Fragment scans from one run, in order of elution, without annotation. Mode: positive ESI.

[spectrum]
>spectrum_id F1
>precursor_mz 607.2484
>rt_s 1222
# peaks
607.250, 100
547.220, 5
153.094, 4
548.266, 4
209.154, 3

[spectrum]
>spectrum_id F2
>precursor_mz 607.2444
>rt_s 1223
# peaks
430.449, 100
547.236, 65
548.261, 45
161.145, 41
241.122, 39
453.305, 36

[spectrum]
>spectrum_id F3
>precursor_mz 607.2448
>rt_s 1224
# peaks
607.252, 100
547.297, 4
547.240, 3
532.648, 3
155.110, 2
579.259, 2

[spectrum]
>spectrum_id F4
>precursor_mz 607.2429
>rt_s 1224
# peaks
547.237, 100
446.207, 45
594.689, 39
519.299, 38

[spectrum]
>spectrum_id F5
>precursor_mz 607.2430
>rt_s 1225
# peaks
607.249, 100
547.227, 6
313.262, 2
474.261, 2
549.229, 2
320.187, 2
123.140, 1

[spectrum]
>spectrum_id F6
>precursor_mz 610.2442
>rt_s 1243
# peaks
591.255, 100
592.262, 41
593.269, 12
559.232, 10
531.237, 10
550.263, 7
532.237, 5

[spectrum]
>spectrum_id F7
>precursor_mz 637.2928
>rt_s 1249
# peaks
637.296, 100
581.235, 91
582.242, 21
583.244, 11
525.186, 9
295.110, 8
393.077, 8
477.190, 5
337.023, 4
635.393, 4
526.184, 4

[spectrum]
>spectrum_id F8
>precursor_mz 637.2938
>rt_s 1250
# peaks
637.302, 100
581.241, 75
582.254, 25
525.176, 12
525.228, 6
393.074, 5
583.248, 5
526.174, 4
526.225, 3
227.069, 3
449.133, 3
340.800, 3
393.130, 3

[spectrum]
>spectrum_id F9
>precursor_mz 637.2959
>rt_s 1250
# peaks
637.303, 100
581.241, 84
582.244, 23
525.188, 10
583.270, 4
393.091, 4
526.176, 3
484.757, 3
622.303, 3
601.225, 3
582.403, 2

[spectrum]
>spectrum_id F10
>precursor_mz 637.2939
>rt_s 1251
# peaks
637.299, 100
581.238, 89
582.235, 30
525.177, 8
583.262, 8
393.092, 7
583.216, 5
147.135, 4
337.019, 4
626.744, 3

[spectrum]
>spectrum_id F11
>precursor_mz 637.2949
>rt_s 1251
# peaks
637.300, 100
581.239, 92
582.249, 34
525.179, 10
393.097, 7
583.260, 5
526.177, 5
337.021, 4
467.726, 4

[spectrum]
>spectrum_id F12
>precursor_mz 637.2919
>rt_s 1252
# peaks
637.301, 100
581.235, 84
582.238, 27
525.173, 8
583.251, 7
525.260, 6
393.079, 5
569.877, 4
593.610, 4
137.139, 4
296.123, 4

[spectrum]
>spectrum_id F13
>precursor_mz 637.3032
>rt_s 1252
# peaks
637.304, 100
581.240, 75
582.245, 25
525.174, 11
393.084, 8
314.183, 7
526.200, 6
525.244, 6
223.133, 5

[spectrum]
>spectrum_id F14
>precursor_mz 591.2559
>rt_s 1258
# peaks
591.258, 100
589.254, 23
446.736, 6
211.164, 5
550.247, 5
554.425, 5

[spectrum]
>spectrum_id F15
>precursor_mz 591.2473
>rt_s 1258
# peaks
589.241, 100
528.472, 63
540.943, 50

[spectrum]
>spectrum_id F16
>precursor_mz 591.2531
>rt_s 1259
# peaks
591.257, 100
589.244, 6
555.433, 4
136.084, 3
500.765, 3

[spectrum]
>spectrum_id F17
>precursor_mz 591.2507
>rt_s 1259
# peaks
591.257, 100
589.265, 3
333.238, 2
259.197, 2

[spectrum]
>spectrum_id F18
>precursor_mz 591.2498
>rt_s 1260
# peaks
591.257, 100
589.240, 4
531.266, 2
513.319, 2

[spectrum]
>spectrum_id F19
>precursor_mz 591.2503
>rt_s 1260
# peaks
591.257, 100
589.243, 4
532.252, 2
531.243, 2
576.259, 2
314.272, 2
572.493, 2

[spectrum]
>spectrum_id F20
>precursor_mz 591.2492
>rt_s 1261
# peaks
591.258, 100
313.277, 2
589.196, 1
489.222, 1

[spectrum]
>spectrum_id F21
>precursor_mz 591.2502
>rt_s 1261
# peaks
591.258, 100
589.236, 1
219.212, 1
487.240, 1
487.294, 1

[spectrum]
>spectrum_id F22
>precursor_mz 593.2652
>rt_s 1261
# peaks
593.272, 100
591.257, 36
265.145, 1
577.111, 1
590.525, 1
533.240, 1
461.267, 1
402.323, 1

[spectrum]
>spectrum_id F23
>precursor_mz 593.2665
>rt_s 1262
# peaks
593.272, 100
591.254, 19
533.251, 1
97.094, 1
588.143, 1
445.209, 1

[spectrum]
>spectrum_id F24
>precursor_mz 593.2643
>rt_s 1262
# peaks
593.272, 100
591.256, 8
533.252, 2
534.239, 1

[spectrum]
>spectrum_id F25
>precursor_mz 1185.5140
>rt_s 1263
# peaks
593.270, 100
594.280, 36
591.261, 14
592.253, 9
595.288, 5
563.755, 3
594.525, 3

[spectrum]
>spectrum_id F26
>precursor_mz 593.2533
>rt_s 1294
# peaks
533.246, 100
535.257, 38

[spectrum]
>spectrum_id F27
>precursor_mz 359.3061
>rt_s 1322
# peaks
71.085, 100
95.086, 72
85.100, 70
81.068, 47
109.101, 43
97.102, 41
83.085, 29
123.115, 23
267.266, 21
67.052, 20
69.068, 19
99.115, 18
111.115, 16
341.302, 15
285.275, 15
113.130, 12
342.314, 9
82.072, 7
137.134, 7
125.128, 6
86.104, 5
75.045, 5
151.147, 5
103.078, 4
57.069, 4
96.089, 4
249.257, 4
268.282, 4

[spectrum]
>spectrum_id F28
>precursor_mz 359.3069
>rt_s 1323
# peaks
71.085, 100
85.100, 79
95.085, 73
81.069, 55
109.100, 53
97.100, 36
83.085, 32
67.055, 22
341.303, 22
123.118, 19
69.067, 19
267.268, 18
111.117, 17
99.116, 13
285.281, 10
113.133, 8
342.306, 8
137.134, 8
96.086, 6
98.101, 6
86.106, 5
127.145, 5
151.148, 5
268.278, 5
125.130, 5
249.256, 5
75.041, 4
57.071, 4

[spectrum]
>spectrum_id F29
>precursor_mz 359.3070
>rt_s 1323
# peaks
71.085, 100
95.086, 60
85.100, 59
109.101, 44
81.068, 41
97.101, 33
83.086, 24
123.117, 18
67.053, 17
69.070, 15
267.263, 14
111.118, 11
341.305, 9
99.114, 9
285.275, 7
268.289, 7
137.132, 5
141.158, 5
342.315, 4
86.111, 4
103.084, 4
72.088, 3
113.132, 3
151.145, 3
57.075, 3
125.130, 2
71.050, 2
99.076, 2

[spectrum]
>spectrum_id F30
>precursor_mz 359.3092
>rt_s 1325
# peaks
71.085, 100
85.101, 86
95.086, 78
109.100, 54
81.069, 46
83.084, 39
97.101, 38
67.055, 30
69.069, 30
123.118, 25
267.267, 23
99.118, 21
341.302, 17
111.116, 15
137.130, 12
57.068, 11
125.137, 9
249.257, 8
84.086, 8
127.146, 7
342.334, 7
285.269, 7
72.087, 6
113.134, 6
124.123, 6
75.045, 5
110.109, 5
254.265, 5

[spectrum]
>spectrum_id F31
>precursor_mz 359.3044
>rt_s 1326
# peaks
71.085, 100
95.084, 84
85.100, 64
109.100, 33
97.101, 30
81.069, 28
83.085, 25
123.118, 17
67.055, 15
341.301, 15
111.116, 15
69.067, 14
267.264, 13
99.114, 12
96.087, 11
285.279, 10
113.132, 6
57.071, 6
89.059, 6
137.135, 5
103.072, 5
342.317, 4
72.089, 4
177.177, 4
303.288, 4
100.125, 4
68.060, 4
82.072, 4

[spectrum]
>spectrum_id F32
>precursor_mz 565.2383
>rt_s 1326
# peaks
565.242, 100
521.256, 7
387.338, 6
504.239, 5
437.425, 5
375.275, 4
313.294, 4
522.278, 4

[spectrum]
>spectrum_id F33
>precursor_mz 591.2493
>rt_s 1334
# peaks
313.282, 100
259.200, 96
333.231, 83
91.050, 53
81.063, 49
531.215, 45
301.240, 44

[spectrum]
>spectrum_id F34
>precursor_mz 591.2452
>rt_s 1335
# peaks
531.237, 100
459.318, 84
333.244, 70
557.465, 69
559.323, 65

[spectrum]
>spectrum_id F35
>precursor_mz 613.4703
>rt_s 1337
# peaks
613.475, 100
335.258, 19
595.466, 14
337.266, 11
261.218, 9
333.252, 9
336.262, 8
259.207, 7
503.380, 5
121.101, 5
163.146, 5
135.117, 4
317.239, 4
133.095, 4
149.128, 4
233.201, 4
338.271, 4
137.139, 4
150.144, 4
93.067, 4
107.084, 4
250.213, 4
81.070, 4
109.097, 4
165.143, 4
170.142, 4
596.473, 4
363.297, 4

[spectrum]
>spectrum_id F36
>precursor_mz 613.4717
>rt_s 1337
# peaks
613.478, 100
335.261, 24
595.466, 16
261.223, 15
337.270, 9
259.206, 9
161.133, 6
67.051, 6
133.101, 6
333.244, 5
521.438, 5
95.084, 5
539.435, 5
490.357, 5
149.130, 4
338.276, 4
515.344, 4
517.394, 4
121.102, 4
281.203, 4
596.494, 4
109.100, 4
503.373, 4
542.489, 4
207.176, 4
260.203, 4
203.177, 4
87.025, 4

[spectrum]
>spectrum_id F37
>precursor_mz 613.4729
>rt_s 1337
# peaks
613.479, 100
335.254, 25
595.470, 13
261.216, 12
337.269, 11
95.085, 7
259.206, 7
333.248, 7
279.222, 5
503.432, 5
109.105, 5
147.112, 4
317.248, 4
596.487, 4
149.133, 4
161.129, 4
447.322, 4
595.564, 4
521.436, 3
347.240, 3
449.319, 3
121.098, 3
241.201, 3
519.454, 3
319.261, 3
597.518, 3
173.131, 3
135.117, 3

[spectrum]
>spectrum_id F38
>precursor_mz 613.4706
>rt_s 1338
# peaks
335.260, 100
595.464, 50
337.269, 43
109.102, 42
261.219, 42
259.219, 31
163.162, 29
241.195, 28
336.265, 25
596.475, 24
149.131, 24
123.117, 23
333.237, 23
135.117, 21
543.409, 21
95.087, 19
529.435, 17
595.535, 16
367.308, 16
543.477, 15
521.433, 15
137.134, 14
571.439, 14
161.138, 14
360.778, 14
81.073, 14
166.172, 14
159.115, 13

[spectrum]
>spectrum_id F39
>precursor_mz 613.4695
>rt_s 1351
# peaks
335.257, 100
595.454, 44
333.237, 40
337.273, 37
261.216, 35
596.470, 35
95.082, 33
269.242, 30
93.074, 29
400.289, 27
163.162, 26
173.157, 25
403.356, 25
531.427, 24
503.379, 24
365.353, 23
229.205, 22
263.245, 22
311.246, 22
336.268, 21
595.545, 21
83.106, 21
137.130, 21
147.114, 21
259.199, 20
291.191, 20
121.121, 19
261.271, 19

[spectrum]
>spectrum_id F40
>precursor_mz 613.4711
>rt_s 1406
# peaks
613.478, 100
335.257, 19
337.267, 16
595.465, 16
333.233, 12
261.219, 9
161.133, 7
109.103, 7
213.155, 7
135.118, 6
336.252, 6
242.184, 6
333.192, 5
338.300, 5
259.205, 5
299.236, 5
262.237, 5
375.332, 5
177.155, 5
201.164, 5
137.136, 5
241.208, 5
81.068, 4
159.116, 4
95.088, 4
288.227, 4
489.379, 4
151.174, 4

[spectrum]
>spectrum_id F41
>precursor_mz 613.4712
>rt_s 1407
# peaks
613.478, 100
335.260, 18
261.220, 13
595.472, 12
337.273, 10
333.236, 9
259.208, 7
109.100, 7
147.118, 7
121.101, 6
596.479, 6
123.118, 6
263.229, 5
95.085, 5
203.179, 5
503.353, 5
133.101, 4
521.434, 4
191.178, 4
149.126, 4
600.026, 4
317.207, 4
262.216, 4
336.260, 4
135.121, 4
175.148, 4
503.400, 4
225.167, 4

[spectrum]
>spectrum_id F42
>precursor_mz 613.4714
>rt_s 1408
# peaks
613.479, 100
335.254, 18
123.112, 10
261.224, 10
595.467, 10
337.269, 8
259.203, 7
333.232, 7
147.117, 6
596.473, 6
521.440, 5
95.084, 4
349.278, 4
287.239, 4
93.069, 4
109.099, 3
262.221, 3
241.176, 3
105.073, 3
81.069, 3
336.257, 3
283.250, 3
317.247, 3
151.177, 3
203.174, 3
131.085, 3
522.457, 3
231.213, 3

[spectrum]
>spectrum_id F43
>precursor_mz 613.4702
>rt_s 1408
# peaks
613.478, 100
335.255, 24
261.215, 14
337.273, 13
259.202, 10
595.478, 9
333.242, 7
123.115, 7
596.493, 6
109.100, 6
336.264, 5
161.131, 5
503.370, 5
81.072, 5
95.083, 4
147.115, 3
121.106, 3
159.135, 3
253.203, 3
461.333, 3
489.371, 3
269.214, 3
91.051, 3
97.100, 3
163.152, 3
119.087, 3
262.217, 3
309.283, 3

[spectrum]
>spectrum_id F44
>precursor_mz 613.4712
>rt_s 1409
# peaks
613.479, 100
335.259, 21
595.471, 12
259.203, 8
261.218, 7
337.269, 7
109.099, 7
596.473, 6
95.088, 5
333.238, 5
67.054, 4
151.150, 4
123.119, 4
147.122, 4
521.420, 4
529.400, 4
81.067, 4
503.366, 3
241.212, 3
363.276, 3
336.272, 3
69.075, 3
107.085, 3
334.240, 3
489.343, 3
237.114, 3
145.097, 2
121.098, 2

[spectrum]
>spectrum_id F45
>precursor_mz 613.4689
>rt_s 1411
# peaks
613.476, 100
335.258, 13
337.268, 12
595.475, 10
259.201, 7
261.217, 6
333.232, 6
596.470, 6
175.150, 4
147.114, 4
123.116, 4
95.084, 4
336.256, 4
133.095, 4
203.186, 3
258.199, 3
539.428, 3
489.346, 3
241.193, 3
109.103, 3
187.145, 3
521.429, 3
218.196, 3
231.212, 3
338.271, 3
145.128, 3
309.235, 3
385.401, 3

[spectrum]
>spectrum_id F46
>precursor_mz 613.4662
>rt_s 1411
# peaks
613.475, 100
335.259, 20
261.217, 12
595.474, 10
337.265, 10
333.240, 9
259.209, 8
596.470, 8
503.363, 7
597.504, 5
133.100, 5
109.099, 4
163.145, 4
323.264, 4
231.212, 4
336.259, 4
544.429, 4
262.229, 4
301.249, 4
159.115, 3
150.140, 3
260.206, 3
279.211, 3
162.154, 3
175.141, 3
245.221, 3
337.354, 3
273.227, 3

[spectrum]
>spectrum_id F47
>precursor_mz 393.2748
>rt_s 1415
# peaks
376.259, 100
377.261, 26
302.190, 4
293.189, 3
378.274, 3
293.236, 3
378.411, 3

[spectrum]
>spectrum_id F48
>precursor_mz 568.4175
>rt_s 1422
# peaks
338.258, 100
119.084, 72
145.101, 71
476.363, 56
133.101, 54
171.118, 50
430.323, 45
209.133, 44
175.147, 41
121.100, 40
107.085, 39
159.118, 39
157.100, 38
147.116, 38
211.148, 34
95.085, 33
173.132, 29
185.131, 28
339.253, 28
135.116, 26
169.097, 25
143.084, 25
199.145, 24
109.103, 23
225.165, 22
134.106, 21
197.131, 21
81.071, 20

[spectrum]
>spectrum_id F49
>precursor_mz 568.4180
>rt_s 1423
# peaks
338.258, 100
568.420, 76
119.086, 66
476.357, 63
430.316, 50
145.104, 46
175.148, 42
185.131, 39
147.114, 34
197.131, 33
211.149, 33
93.069, 30
121.100, 30
159.116, 29
209.130, 29
107.087, 28
138.103, 27
339.268, 25
157.101, 25
81.071, 24
133.101, 24
135.114, 23
187.145, 23
337.255, 21
201.163, 21
173.133, 21
183.116, 21
171.119, 20

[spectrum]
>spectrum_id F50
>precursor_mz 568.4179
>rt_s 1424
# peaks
338.257, 100
145.101, 60
133.101, 51
476.364, 49
119.084, 47
185.132, 44
175.147, 43
430.314, 36
121.101, 33
147.116, 31
135.117, 31
197.132, 27
187.147, 27
211.147, 27
171.115, 27
159.119, 26
173.134, 25
339.270, 25
157.101, 24
131.087, 23
107.086, 22
199.145, 22
225.164, 22
123.080, 20
172.123, 20
109.101, 19
146.103, 18
105.071, 18

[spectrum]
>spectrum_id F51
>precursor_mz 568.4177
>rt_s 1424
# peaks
338.257, 100
145.100, 81
476.361, 60
175.149, 54
173.132, 52
159.117, 47
119.086, 44
430.316, 40
109.103, 39
133.103, 37
121.100, 34
339.257, 32
157.100, 30
107.084, 30
185.132, 28
211.149, 28
171.116, 28
197.133, 27
147.118, 25
135.113, 24
223.151, 24
209.133, 24
187.146, 23
431.323, 23
105.067, 22
477.355, 22
199.146, 22
81.068, 21

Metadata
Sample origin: Eremophila willsii
Acquired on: micrOTOF-Q II
Preparation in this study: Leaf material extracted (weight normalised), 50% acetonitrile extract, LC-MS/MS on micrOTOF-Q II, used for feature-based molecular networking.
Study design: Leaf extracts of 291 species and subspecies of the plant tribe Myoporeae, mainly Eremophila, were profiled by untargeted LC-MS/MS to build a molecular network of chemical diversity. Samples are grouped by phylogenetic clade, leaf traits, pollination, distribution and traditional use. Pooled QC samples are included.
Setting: eremean
Material: leaf extract
Phylogenetic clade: h12
Dataset: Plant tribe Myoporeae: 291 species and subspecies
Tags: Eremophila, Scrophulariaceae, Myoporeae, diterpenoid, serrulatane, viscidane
